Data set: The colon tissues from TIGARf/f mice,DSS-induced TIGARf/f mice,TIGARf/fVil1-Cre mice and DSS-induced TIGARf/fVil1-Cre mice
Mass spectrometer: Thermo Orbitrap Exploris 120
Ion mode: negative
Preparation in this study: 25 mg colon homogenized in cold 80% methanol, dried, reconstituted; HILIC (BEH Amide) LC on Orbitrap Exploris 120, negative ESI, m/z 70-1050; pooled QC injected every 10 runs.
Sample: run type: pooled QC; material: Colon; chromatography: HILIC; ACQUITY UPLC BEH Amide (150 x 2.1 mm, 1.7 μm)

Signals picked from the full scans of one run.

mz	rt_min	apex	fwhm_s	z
209.046	6.84	3.3e4	24	-
159.043	6.84	3.2e4	4	-
250.976	6.84	3.1e4	3	-
271.022	6.84	3.0e4	1	-
234.999	6.84	2.2e4	5	-
185.022	6.84	2.2e4	3	-
331.043	6.84	2.2e4	3	-
171.006	6.85	2.2e5	4	-
195.051	6.85	1.3e5	3	-
167.878	6.85	1.1e5	171	-
185.057	6.85	1.0e5	6	-
332.090	6.85	7.5e4	3	1
203.104	6.85	7.0e4	4	1
161.022	6.85	6.3e4	3	-
158.046	6.85	5.6e4	6	-
197.022	6.85	5.1e4	4	-
331.128	6.85	5.1e4	3	-
375.153	6.85	4.3e4	3	-
324.083	6.85	4.2e4	3	-
166.994	6.85	3.6e4	50	-
184.984	6.85	2.8e4	3	-
185.046	6.85	2.4e4	3	-
241.044	6.85	2.3e4	4	-
193.036	6.85	2.2e4	3	-
152.996	6.86	2.5e5	3	1
257.043	6.86	2.5e5	3	1
164.039	6.86	2.4e5	3	-
292.073	6.86	1.6e5	3	1
163.025	6.86	1.0e5	4	-
165.041	6.86	9.5e4	5	-
224.024	6.86	8.6e4	3	-
303.096	6.86	4.5e4	2	-
219.051	6.86	3.7e4	3	-
160.062	6.86	3.6e4	3	-
269.140	6.86	3.4e4	5	-
171.066	6.86	3.3e4	3	-
202.072	6.86	2.7e4	3	-
167.012	6.86	2.4e4	2	-
242.335	6.86	2.2e4	3	-
355.159	6.87	1.1e5	3	-
243.077	6.87	1.0e5	3	-
173.093	6.87	6.8e4	3	-
189.088	6.87	3.2e4	4	-
298.145	6.87	2.7e4	115	-
203.056	6.87	2.6e4	6	-
339.057	6.87	2.6e4	4	-
272.086	6.88	1.4e5	2	-
329.087	6.88	1.0e5	5	-
197.033	6.88	3.3e4	2	-
232.094	6.88	3.2e4	4	-
167.044	6.89	1.4e5	8	-
246.013	6.89	5.8e4	6	-
231.036	6.89	3.9e4	5	-
212.029	6.90	5.2e4	6	-
243.030	6.90	3.8e4	7	-
203.021	6.91	1.1e5	7	1
303.051	6.91	6.0e4	9	1
395.116	6.91	5.4e4	6	1
376.118	6.91	4.0e4	3	-
335.095	6.91	2.2e4	6	-
335.047	6.92	5.6e4	3	1
227.937	6.92	4.8e4	2	-
313.066	6.92	3.7e4	2	-
248.999	6.92	2.4e4	5	-
351.021	6.92	2.1e4	3	-
285.070	6.93	2.0e5	3	1
257.028	6.93	1.4e5	2	-
307.052	6.93	9.4e4	3	-
166.997	6.93	8.3e4	3	1
216.945	6.93	4.0e4	3	-
251.974	6.93	3.9e4	3	-
229.992	6.93	3.7e4	3	-
323.027	6.93	3.5e4	3	-
306.084	6.93	3.1e4	3	-
328.986	6.93	2.8e4	3	-
285.023	6.93	2.8e4	2	-
392.030	6.93	2.7e4	3	-
183.986	6.93	2.6e4	3	-
307.005	6.93	2.5e4	3	-
329.034	6.93	2.3e4	3	-
221.004	6.94	1.0e5	3	-
300.992	6.94	4.0e4	3	-
214.987	6.94	3.7e4	3	-
223.979	6.94	3.4e4	3	-
236.978	6.94	3.2e4	3	-
279.010	6.94	2.6e4	2	-
244.044	6.94	2.0e4	3	-
194.906	6.95	8.5e4	4	-
288.062	6.95	2.5e4	8	-
189.013	6.96	1.6e5	9	-
160.038	6.97	8.5e4	2	-
280.104	6.97	5.5e4	3	-
309.068	6.97	4.0e4	9	-
278.980	6.97	3.6e4	4	-
250.976	6.97	3.1e4	5	-
331.051	6.97	3.1e4	5	-
258.071	6.97	2.5e4	2	-
157.039	6.97	2.2e4	8	-
173.093	6.98	2.1e5	2	-
244.130	6.98	1.0e5	2	-
325.125	6.98	9.2e4	3	-
163.025	6.98	9.2e4	4	-
186.038	6.98	8.6e4	8	-
249.047	6.98	8.5e4	7	-
284.099	6.98	8.1e4	2	-
217.119	6.98	5.4e4	2	-
205.053	6.98	4.2e4	2	-
391.071	6.98	3.5e4	5	-
226.120	6.98	3.2e4	2	-
366.108	6.98	2.7e4	2	-
216.082	6.98	2.6e4	4	-
225.062	6.99	1.3e5	2	-
242.052	6.99	9.1e4	2	-
367.105	6.99	9.1e4	2	1
203.087	6.99	9.0e4	3	-
156.991	6.99	6.5e4	7	-
283.029	6.99	4.5e4	4	-
387.026	6.99	4.1e4	7	-
359.119	6.99	3.6e4	2	-
221.012	6.99	3.5e4	3	-
195.051	6.99	3.5e4	3	-
167.032	6.99	3.0e4	2	-
205.081	6.99	3.0e4	18	-
262.025	6.99	2.7e4	8	-
201.071	6.99	2.2e4	3	-
348.086	7.00	6.1e4	4	-
377.085	7.00	4.1e4	4	-
263.012	7.00	2.4e4	7	-
303.007	7.01	3.4e4	3	-
385.010	7.01	2.4e4	3	-
201.997	7.02	1.3e5	3	1
367.084	7.02	3.0e4	2	2
200.033	7.04	1.8e5	6	1
218.067	7.04	4.1e4	2	-
260.089	7.04	2.5e4	2	-
267.000	7.04	3.6e4	6	-
264.025	7.04	2.8e4	6	-
213.049	7.05	4.4e4	4	-
274.177	7.06	7.5e4	3	1
216.024	7.06	7.5e4	9	-
200.057	7.07	1.3e5	3	-
315.081	7.07	6.2e4	7	-
267.073	7.07	4.3e4	11	1
382.099	7.07	3.7e4	3	-
359.155	7.07	3.3e4	3	-
331.072	7.08	1.2e5	3	1
378.054	7.08	1.2e5	3	1
398.123	7.08	1.1e5	3	1
272.007	7.08	9.0e4	3	-
215.046	7.08	7.4e4	3	-
312.017	7.08	6.2e4	3	-
272.089	7.08	6.2e4	3	-
315.000	7.08	4.2e4	3	-
236.031	7.08	3.7e4	3	-
372.037	7.08	3.4e4	3	-
171.007	7.08	3.4e4	2	-
341.073	7.08	3.1e4	3	-
368.084	7.08	3.0e4	3	-
313.974	7.08	2.8e4	2	-
274.004	7.08	2.8e4	3	-
318.033	7.08	2.7e4	3	-
270.059	7.08	2.6e4	7	-
214.260	7.08	2.4e4	2	-
381.028	7.08	2.2e4	3	-
361.090	7.09	2.3e5	3	1
203.087	7.09	3.5e4	3	-
187.981	7.09	2.2e4	18	-
227.104	7.10	6.7e4	21	1
352.041	7.10	5.6e4	2	-
248.002	7.10	3.1e4	16	-
199.981	7.11	8.7e4	2	-
218.989	7.11	7.4e4	2	-
197.007	7.11	6.6e4	2	-
300.992	7.11	5.1e4	2	-
252.997	7.11	4.1e4	1	-
212.972	7.11	2.1e4	2	-
174.088	7.12	1.9e5	5	1
259.066	7.12	4.0e4	6	-
397.095	7.12	2.5e4	3	-
256.092	7.13	6.5e4	6	1
299.006	7.16	8.6e4	22	1
193.035	7.16	2.9e4	7	-
267.029	7.16	2.2e4	2	-
170.046	7.17	5.7e4	2	-
174.993	7.17	6.4e4	320	-
219.978	7.17	3.6e4	13	-
320.092	7.18	3.9e4	4	1
223.020	7.18	9.9e4	13	-
253.050	7.18	5.5e4	2	-
172.958	7.19	1.7e5	19	-
225.995	7.19	2.5e4	11	-
232.925	7.19	5.4e4	17	-
381.009	7.19	2.7e4	12	-
154.947	7.20	1.4e5	22	-
196.994	7.21	8.0e4	17	-
254.961	7.21	2.2e4	13	-
246.981	7.21	2.1e4	11	-
324.094	7.22	2.9e4	5	1
243.099	7.22	3.3e4	21	-
263.013	7.23	3.0e4	11	-
